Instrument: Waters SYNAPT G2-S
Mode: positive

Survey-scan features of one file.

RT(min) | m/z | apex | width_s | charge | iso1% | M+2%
12.79 | 509.3029 | 3.0e3 | 98 | - | - | -
12.88 | 436.2804 | 5.4e3 | 16 | - | - | -
12.94 | 155.0104 | 5.5e3 | 39 | - | - | -
13.08 | 608.3886 | 5.7e3 | 25 | - | - | -
13.08 | 261.2208 | 3.8e3 | 64 | - | - | -
13.15 | 580.4270 | 3.9e3 | 30 | - | - | -
13.23 | 768.4898 | 8.2e3 | 34 | - | - | -
13.23 | 421.2698 | 6.5e3 | 60 | - | - | -
13.23 | 135.1170 | 6.1e3 | 30 | - | - | -
13.23 | 241.1949 | 5.9e3 | 43 | - | - | -
13.23 | 745.4675 | 5.2e3 | 18 | - | - | -
13.23 | 115.0546 | 5.1e3 | 26 | - | - | -
13.23 | 808.4750 | 5.1e3 | 56 | - | - | -
13.23 | 121.1016 | 4.9e3 | 55 | - | - | -
13.23 | 329.2468 | 4.8e3 | 30 | - | - | -
13.23 | 831.5678 | 4.4e3 | 42 | - | - | -
13.23 | 109.1015 | 3.8e3 | 102 | - | - | -
13.23 | 816.5735 | 3.7e3 | 23 | - | - | -
13.23 | 118.0655 | 3.1e3 | 86 | - | - | -
13.23 | 123.1170 | 3.0e3 | 64 | - | - | -
13.23 | 590.3155 | 2.6e3 | 30 | - | - | -
13.23 | 701.5546 | 2.6e3 | 26 | - | - | -
13.29 | 215.1791 | 6.2e3 | 21 | - | - | -
13.29 | 838.5532 | 6.1e3 | 51 | 1 | 47 | -
13.29 | 227.1792 | 3.6e3 | 39 | - | - | -
13.29 | 177.1637 | 3.6e3 | 26 | - | - | -
13.29 | 746.5639 | 3.2e3 | 30 | - | - | -
13.29 | 283.2050 | 2.9e3 | 34 | - | - | -
13.29 | 280.0961 | 2.5e3 | 39 | - | - | -
13.29 | 283.2624 | 2.1e3 | 18 | - | - | -
13.38 | 429.3167 | 4.1e3 | 48 | - | - | -
13.38 | 203.1793 | 3.8e3 | 48 | - | - | -
13.38 | 842.5844 | 2.8e3 | 48 | - | - | -
13.38 | 199.1475 | 2.7e3 | 30 | - | - | -
13.44 | 387.2873 | 8.5e3 | 18 | - | - | -
13.44 | 840.5624 | 8.2e3 | 30 | - | - | -
13.44 | 803.4789 | 7.2e3 | 42 | 1 | 41 | -
13.44 | 175.1482 | 6.4e3 | 51 | - | - | -
13.44 | 832.5115 | 5.6e3 | 48 | - | - | -
13.44 | 595.4678 | 5.6e3 | 44 | - | - | -
13.44 | 736.4862 | 5.1e3 | 69 | 1 | 70 | -
13.44 | 149.1326 | 4.7e3 | 55 | - | - | -
13.44 | 761.4490 | 4.4e3 | 43 | - | - | -
13.44 | 243.2103 | 4.1e3 | 67 | - | - | -
13.44 | 559.3938 | 3.7e3 | 30 | - | - | -
13.44 | 735.4349 | 3.7e3 | 48 | - | - | -
13.44 | 141.0699 | 3.3e3 | 48 | - | - | -
13.44 | 163.1485 | 2.6e3 | 64 | - | - | -
13.44 | 810.5293 | 2.3e3 | 39 | - | - | -
13.59 | 524.4070 | 5.7e3 | 21 | - | - | -
13.59 | 647.2774 | 4.4e3 | 16 | - | - | -
13.59 | 836.4974 | 3.9e3 | 76 | - | - | -
13.65 | 311.2557 | 5.8e3 | 34 | - | - | -
13.65 | 848.5673 | 4.3e3 | 34 | - | - | -
13.65 | 808.3307 | 3.9e3 | 43 | - | - | -
13.73 | 807.8167 | 8.6e3 | 21 | - | - | -
13.73 | 772.5829 | 7.0e3 | 95 | 1 | 54 | -
13.73 | 834.5015 | 6.6e3 | 39 | - | - | -
13.73 | 671.4980 | 6.5e3 | 21 | - | - | -
13.73 | 796.4874 | 6.1e3 | 21 | 1 | 37 | -
13.73 | 808.2783 | 5.8e3 | 26 | - | - | -
13.73 | 702.4610 | 5.6e3 | 21 | - | - | -
13.73 | 575.2418 | 5.5e3 | 46 | - | - | -
13.73 | 676.4510 | 5.4e3 | 26 | - | - | -
13.73 | 808.0693 | 5.1e3 | 39 | - | - | -
13.73 | 806.9589 | 5.1e3 | 39 | - | - | -
13.73 | 811.4676 | 4.2e3 | 30 | - | - | -
13.73 | 830.0435 | 4.2e3 | 35 | - | - | -
13.73 | 688.4495 | 4.1e3 | 30 | - | - | -
13.73 | 808.2304 | 3.3e3 | 26 | - | - | -
13.73 | 807.0208 | 3.2e3 | 60 | - | - | -
13.73 | 807.4377 | 3.0e3 | 43 | - | - | -
13.73 | 808.1919 | 3.0e3 | 39 | - | - | -
13.73 | 807.2658 | 2.5e3 | 44 | - | - | -
13.73 | 703.5070 | 2.5e3 | 21 | - | - | -
13.73 | 807.8715 | 2.3e3 | 30 | - | - | -
13.73 | 807.1189 | 2.1e3 | 34 | - | - | -
13.80 | 702.4699 | 6.8e3 | 34 | - | - | -
13.80 | 848.5193 | 5.5e3 | 39 | - | - | -
13.80 | 807.9591 | 4.6e3 | 35 | - | - | -
13.80 | 806.9164 | 3.7e3 | 26 | 1 | 79 | -
13.80 | 808.4307 | 3.6e3 | 26 | - | - | -
13.80 | 808.2467 | 3.4e3 | 30 | - | - | -
13.80 | 807.8006 | 3.2e3 | 30 | 3 | 99 | -
13.88 | 808.3992 | 3.7e3 | 26 | - | - | -
13.88 | 807.0046 | 3.5e3 | 39 | 1 | 74 | -
13.88 | 702.5018 | 2.9e3 | 18 | - | - | -
13.88 | 761.2164 | 2.9e3 | 72 | - | - | -
13.88 | 807.6415 | 2.8e3 | 30 | 2 | 113 | -
13.88 | 807.2002 | 2.8e3 | 18 | - | - | -
13.88 | 807.0359 | 2.3e3 | 26 | - | - | -
13.94 | 830.4976 | 5.4e3 | 65 | - | - | -
13.94 | 808.2128 | 3.3e3 | 21 | - | - | -
13.94 | 267.2098 | 2.8e3 | 18 | - | - | -
13.94 | 807.0994 | 2.4e3 | 35 | - | - | -
13.94 | 192.9803 | 2.0e3 | 21 | - | - | -
13.94 | 835.4939 | 2.0e3 | 26 | - | - | -
14.00 | 800.4578 | 8.3e3 | 17 | 1 | 60 | 27
14.00 | 806.4600 | 5.9e3 | 39 | - | - | -
14.00 | 807.4687 | 5.3e3 | 43 | - | - | -
14.00 | 355.0684 | 2.9e3 | 16 | - | - | -
14.00 | 808.0839 | 2.6e3 | 60 | - | - | -
14.09 | 738.5022 | 8.1e3 | 17 | - | - | -
14.09 | 806.4796 | 5.1e3 | 44 | - | - | -
14.09 | 627.2904 | 4.0e3 | 56 | - | - | -
14.09 | 520.3726 | 4.0e3 | 25 | - | - | -
14.09 | 718.5380 | 3.2e3 | 46 | - | - | -
14.15 | 567.3189 | 1.7e3 | 34 | - | - | -
14.23 | 814.5652 | 4.9e3 | 21 | - | - | -
14.23 | 701.4056 | 4.8e3 | 21 | - | - | -
14.23 | 811.4580 | 3.9e3 | 51 | - | - | -
14.23 | 441.2947 | 3.9e3 | 26 | - | - | -
14.23 | 718.5259 | 3.2e3 | 23 | - | - | -
14.23 | 425.3244 | 2.9e3 | 90 | - | - | -
14.23 | 731.5299 | 2.8e3 | 65 | - | - | -
14.23 | 716.4235 | 2.8e3 | 18 | - | - | -
14.23 | 822.6037 | 2.5e3 | 65 | - | - | -
14.29 | 643.4663 | 8.6e3 | 21 | 1 | 42 | -
14.29 | 742.4425 | 7.6e3 | 21 | - | - | -
14.29 | 741.4439 | 7.6e3 | 26 | - | - | -
14.29 | 667.2798 | 6.8e3 | 46 | - | - | -
14.29 | 641.2672 | 5.9e3 | 46 | - | - | -
14.29 | 717.4393 | 5.7e3 | 18 | - | - | -
14.29 | 756.4799 | 5.4e3 | 26 | - | - | -
14.29 | 510.3542 | 5.2e3 | 21 | - | - | -
14.29 | 834.5166 | 4.5e3 | 51 | - | - | -
14.29 | 772.5031 | 4.2e3 | 21 | - | - | -
14.29 | 834.4888 | 3.9e3 | 18 | - | - | -
14.29 | 789.6132 | 3.9e3 | 37 | - | - | -
14.29 | 784.4316 | 3.9e3 | 42 | - | - | -
14.29 | 719.5337 | 3.8e3 | 26 | - | - | -
14.29 | 473.2988 | 3.8e3 | 26 | - | - | -
14.29 | 717.5583 | 3.7e3 | 47 | - | - | -
14.29 | 283.2624 | 3.5e3 | 34 | - | - | -
14.29 | 463.2191 | 3.1e3 | 51 | - | - | -
14.29 | 485.2012 | 2.9e3 | 35 | - | - | -
14.29 | 647.4524 | 2.1e3 | 30 | - | - | -
14.29 | 465.2339 | 2.0e3 | 30 | - | - | -
14.38 | 783.4339 | 8.6e3 | 44 | 1 | 26 | -
14.38 | 287.2361 | 7.4e3 | 60 | - | - | -
14.38 | 843.5742 | 6.6e3 | 30 | 1 | 70 | -
14.38 | 317.0619 | 5.3e3 | 47 | - | - | -
14.38 | 826.5909 | 5.1e3 | 39 | - | - | -
14.38 | 684.1990 | 3.9e3 | 30 | - | - | -
14.38 | 601.2735 | 3.7e3 | 39 | - | - | -
14.38 | 579.5324 | 3.6e3 | 104 | - | - | -
14.38 | 802.5922 | 2.6e3 | 65 | - | - | -
14.38 | 698.5884 | 2.3e3 | 82 | - | - | -
14.38 | 686.1986 | 2.3e3 | 26 | - | - | -
14.44 | 651.5287 | 3.0e3 | 39 | - | - | -
14.44 | 685.1999 | 2.9e3 | 21 | - | - | -
14.44 | 589.4795 | 2.3e3 | 90 | - | - | -
14.44 | 766.5795 | 1.5e3 | 30 | - | - | -
14.50 | 690.4984 | 7.3e3 | 21 | - | - | -
14.50 | 281.0502 | 6.6e3 | 16 | - | - | -
14.50 | 800.4604 | 5.0e3 | 21 | - | - | -
14.50 | 335.0725 | 2.9e3 | 51 | - | - | -
14.50 | 740.6338 | 2.3e3 | 60 | - | - | -
14.50 | 240.2317 | 1.4e3 | 30 | - | - | -
14.59 | 595.2405 | 8.6e3 | 25 | - | - | -
14.59 | 557.2844 | 8.3e3 | 21 | 1 | 34 | -
14.59 | 784.4975 | 8.1e3 | 21 | 1 | 42 | -
14.59 | 842.5837 | 7.9e3 | 46 | - | - | -
14.59 | 817.5652 | 6.1e3 | 34 | - | - | -
14.59 | 311.2363 | 6.1e3 | 30 | - | - | -
14.59 | 601.2485 | 5.6e3 | 17 | - | - | -
14.59 | 811.4989 | 5.3e3 | 25 | - | - | -
14.59 | 759.4323 | 4.5e3 | 42 | - | - | -
14.59 | 669.4814 | 3.8e3 | 39 | - | - | -
14.59 | 293.2251 | 3.4e3 | 21 | - | - | -
14.59 | 831.6399 | 3.3e3 | 30 | - | - | -
14.59 | 792.5880 | 3.0e3 | 39 | 1 | 54 | -
14.59 | 712.6058 | 2.9e3 | 93 | 1 | 52 | -
14.59 | 362.2344 | 2.9e3 | 21 | - | - | -
14.59 | 814.6216 | 2.7e3 | 72 | - | - | -
14.59 | 617.2217 | 2.7e3 | 26 | - | - | -
14.59 | 635.5217 | 2.6e3 | 85 | - | - | -
14.59 | 617.5109 | 2.5e3 | 85 | - | - | -
14.59 | 729.5157 | 2.0e3 | 23 | - | - | -
14.65 | 816.5756 | 8.1e3 | 42 | - | - | -
14.65 | 809.4491 | 7.1e3 | 26 | 1 | 43 | -
14.65 | 590.3552 | 7.1e3 | 47 | 1 | 38 | -
14.65 | 805.4792 | 3.9e3 | 30 | - | - | -
14.65 | 747.5490 | 3.1e3 | 51 | - | - | -
14.65 | 561.2809 | 1.8e3 | 42 | - | - | -
14.79 | 816.5653 | 6.4e3 | 63 | - | - | -
14.79 | 773.5776 | 3.5e3 | 51 | - | - | -
14.79 | 843.5893 | 3.3e3 | 42 | - | - | -
14.79 | 751.5016 | 3.1e3 | 30 | - | - | -
14.79 | 480.2086 | 2.7e3 | 21 | - | - | -
14.79 | 534.3887 | 2.7e3 | 42 | - | - | -
14.88 | 281.2256 | 7.5e3 | 26 | - | - | -
14.88 | 578.4146 | 4.2e3 | 47 | - | - | -
14.88 | 267.2094 | 3.3e3 | 30 | - | - | -
14.88 | 783.4440 | 3.2e3 | 39 | - | - | -
14.88 | 555.2666 | 3.1e3 | 16 | - | - | -
14.88 | 784.0191 | 2.6e3 | 26 | - | - | -
14.88 | 148.0039 | 2.6e3 | 16 | - | - | -
14.88 | 782.8011 | 2.4e3 | 30 | 2 | 122 | -
14.88 | 784.0502 | 2.3e3 | 34 | - | - | -
